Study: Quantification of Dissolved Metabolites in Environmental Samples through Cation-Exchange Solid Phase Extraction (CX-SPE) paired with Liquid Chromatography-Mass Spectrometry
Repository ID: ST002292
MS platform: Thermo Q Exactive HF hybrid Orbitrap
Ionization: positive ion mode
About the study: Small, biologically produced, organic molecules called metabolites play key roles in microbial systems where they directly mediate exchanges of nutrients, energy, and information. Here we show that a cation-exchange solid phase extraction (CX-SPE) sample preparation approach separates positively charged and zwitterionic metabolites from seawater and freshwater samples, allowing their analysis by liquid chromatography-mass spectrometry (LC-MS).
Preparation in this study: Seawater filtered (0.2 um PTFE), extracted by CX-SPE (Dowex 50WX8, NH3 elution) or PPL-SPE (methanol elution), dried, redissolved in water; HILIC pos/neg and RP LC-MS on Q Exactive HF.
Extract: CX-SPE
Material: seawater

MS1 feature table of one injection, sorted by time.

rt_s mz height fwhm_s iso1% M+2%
137 280.121 3.5e4 57 - -
137 115.076 3.3e4 15 - -
140 656.254 1.0e5 23 - -
140 461.139 6.8e4 21 - -
140 145.097 5.8e4 17 - -
140 578.275 5.2e4 28 - -
140 100.087 2.9e4 48 - -
141 140.082 1.0e5 11 - -
141 166.975 6.8e4 67 - -
141 154.098 6.1e4 14 - -
141 164.093 6.0e4 10 - -
141 168.113 5.8e4 12 - -
141 102.067 5.7e4 7 - -
141 126.078 4.8e4 111 - -
141 181.109 4.4e4 9 - -
141 315.301 3.9e4 28 - -
141 117.066 3.7e4 11 - -
141 445.667 3.7e4 26 - -
141 251.055 3.5e4 20 - -
141 195.088 3.4e4 38 - -
141 382.201 3.4e4 19 - -
141 139.098 3.3e4 42 - -
141 175.098 3.1e4 35 - -
141 108.056 3.0e4 47 - -
141 410.184 2.8e4 11 - -
141 112.062 2.5e4 7 - -
141 251.223 2.4e4 29 - -
142 339.621 9.7e4 35 - -
142 113.091 8.4e4 107 - -
142 505.222 7.7e4 15 - -
142 615.262 5.6e4 46 - -
142 329.280 4.3e4 53 - -
142 422.203 2.0e4 8 - -
142 194.129 2.0e4 24 - -
142 82.053 1.9e4 11 - -
143 258.170 6.3e4 15 - -
143 252.138 3.2e4 9 - -
143 385.197 2.8e4 12 - -
143 140.118 2.8e4 60 - -
143 164.136 2.6e4 82 - -
143 136.971 2.6e4 62 - -
143 102.055 2.4e4 28 - -
143 138.969 2.2e4 36 - -
144 438.180 4.4e4 22 - -
144 252.049 3.5e4 19 - -
144 391.190 3.3e4 30 - -
144 477.226 2.6e4 7 - -
144 180.113 2.3e4 6 - -
145 474.145 4.4e4 11 - -
145 61.049 2.8e4 46 - -
145 475.143 2.6e4 23 - -
145 110.080 2.0e4 16 - -
145 197.173 1.7e4 7 - -
147 163.039 1.7e4 6 - -
147 344.228 1.6e4 7 - -
148 126.075 1.9e4 7 - -
148 416.215 1.9e4 10 - -
148 312.041 1.7e4 6 - -
148 73.066 2.2e4 14 - -
148 164.107 2.1e4 7 - -
148 132.056 1.9e4 8 - -
148 663.454 1.8e4 10 - -
149 97.048 2.9e4 15 - -
149 85.040 2.3e4 36 - -
149 227.459 2.3e4 7 - -
150 256.059 6.6e4 44 - -
150 113.084 1.6e4 12 - -
151 227.184 1.9e4 20 - -
152 158.097 2.5e4 27 - -
152 245.150 2.2e4 17 - -
152 86.097 1.9e4 18 - -
153 96.056 5.9e4 23 - -
153 112.062 4.7e4 19 - -
153 467.147 3.8e4 28 - -
153 340.123 3.2e4 28 - -
153 406.203 2.1e4 5 - -
153 208.097 2.0e4 8 - -
153 170.027 2.0e4 14 - -
153 203.139 1.9e4 12 - -
153 506.040 1.8e4 6 - -
153 134.097 1.8e4 8 - -
153 207.124 1.8e4 5 - -
154 158.081 6.1e4 36 - -
154 127.050 4.1e4 30 - -
154 406.057 2.1e4 21 - -
154 294.134 1.9e4 10 - -
154 105.034 1.8e4 17 - -
155 155.087 2.7e4 55 - -
155 179.118 2.4e4 45 - -
155 268.155 2.2e4 25 - -
155 345.181 1.6e4 8 - -
156 141.114 2.1e4 9 - -
156 79.022 2.1e4 8 - -
156 358.234 1.7e4 9 - -
157 313.144 2.5e4 13 - -
157 355.103 1.8e4 18 - -
158 403.234 2.6e4 15 - -
159 245.079 2.4e4 35 - -
159 381.110 2.1e4 15 - -
159 101.108 1.8e4 9 - -
160 78.956 2.5e4 49 - -
160 298.176 2.5e4 24 - -
160 244.264 2.3e4 11 - -
160 82.053 2.0e4 18 - -
160 358.163 1.9e4 10 - -
160 410.375 1.9e4 9 - -
160 212.165 1.9e4 18 - -
160 288.144 1.8e4 6 - -
160 432.281 1.6e4 8 - -
161 193.002 3.6e4 219 - -
161 369.101 2.4e4 9 - -
161 113.060 2.2e4 25 - -
161 179.064 1.7e4 10 - -
161 261.122 1.5e4 8 - -
162 227.456 2.2e4 28 - -
162 319.055 2.1e4 15 - -
162 406.204 1.8e4 8 - -
162 234.186 1.7e4 7 - -
163 505.121 3.8e4 24 - -
163 91.095 3.1e4 239 - -
163 216.066 2.4e4 9 - -
163 286.202 1.8e4 8 - -
163 366.211 2.0e4 20 - -
163 371.229 1.7e4 17 - -
164 503.124 7.0e4 35 - -
164 140.986 3.2e4 52 - -
164 73.066 1.9e4 14 - -
165 245.096 2.0e4 10 - -
165 277.155 1.7e4 9 - -
166 399.347 2.4e4 15 - -
166 216.096 2.2e4 13 - -
166 218.212 2.1e4 15 - -
166 134.097 2.0e4 7 - -
167 251.991 6.6e4 209 - -
167 224.100 3.0e4 74 - -
167 214.050 2.8e4 27 - -
167 161.096 2.2e4 22 - -
167 135.055 2.1e4 10 - -
167 421.049 2.1e4 24 - -
167 246.134 2.0e4 8 - -
167 183.102 2.0e4 8 - -
168 493.327 1.9e4 17 - -
168 150.092 1.9e4 18 - -
168 165.066 1.8e4 22 - -
168 300.202 1.8e4 23 - -
169 345.181 2.0e4 38 - -
169 61.068 1.6e4 11 - -
170 252.940 5.3e4 7 - -
170 181.034 3.3e4 10 - -
170 394.234 3.3e4 170 - -
170 167.118 2.4e4 30 - -
170 394.190 2.2e4 8 - -
171 355.935 1.0e5 11 - -
171 678.997 7.5e4 11 - -
171 179.035 5.6e4 14 - -
171 324.077 3.7e4 154 - -
171 226.971 3.6e4 6 - -
171 384.979 3.3e4 28 - -
171 398.994 3.1e4 22 - -
172 235.913 8.1e4 7 - -
172 250.942 8.0e4 6 - -
172 233.915 7.7e4 7 - -
172 341.104 6.4e4 141 - -
172 372.961 5.3e4 10 - -
172 149.014 4.9e4 12 - -
172 680.996 3.6e4 11 - -
172 357.968 3.3e4 9 - -
172 416.021 3.3e4 8 - -
172 189.020 3.1e4 9 - -
172 464.993 3.1e4 22 - -
172 466.991 2.6e4 9 - -
172 502.921 2.5e4 6 - -
172 121.076 2.3e4 34 - -
172 620.944 2.1e4 6 - -
172 114.055 2.0e4 18 - -
173 458.025 9.7e4 12 - -
173 397.974 9.7e4 13 - -
173 397.032 9.0e4 9 - -
173 399.972 5.6e4 7 - -
173 180.989 5.4e4 8 - -
173 586.138 5.2e4 8 - -
173 176.034 5.0e4 6 - -
173 460.270 4.2e4 87 - -
173 103.956 2.9e4 11 - -
173 500.923 2.4e4 5 - -
173 207.124 2.3e4 44 - -
173 240.142 2.2e4 12 - -
173 397.398 2.0e4 12 - -
173 663.454 2.0e4 30 - -
173 247.166 1.9e4 9 - -
173 151.012 1.9e4 7 - -
173 185.129 1.8e4 7 - -
173 388.254 1.7e4 8 - -
173 283.166 1.6e4 6 - -
174 608.121 6.6e4 10 - -
174 475.298 3.1e4 152 - -
174 771.076 3.1e4 6 - -
174 526.643 2.8e4 5 - -
174 370.186 2.2e4 25 - -
174 302.139 2.1e4 9 - -
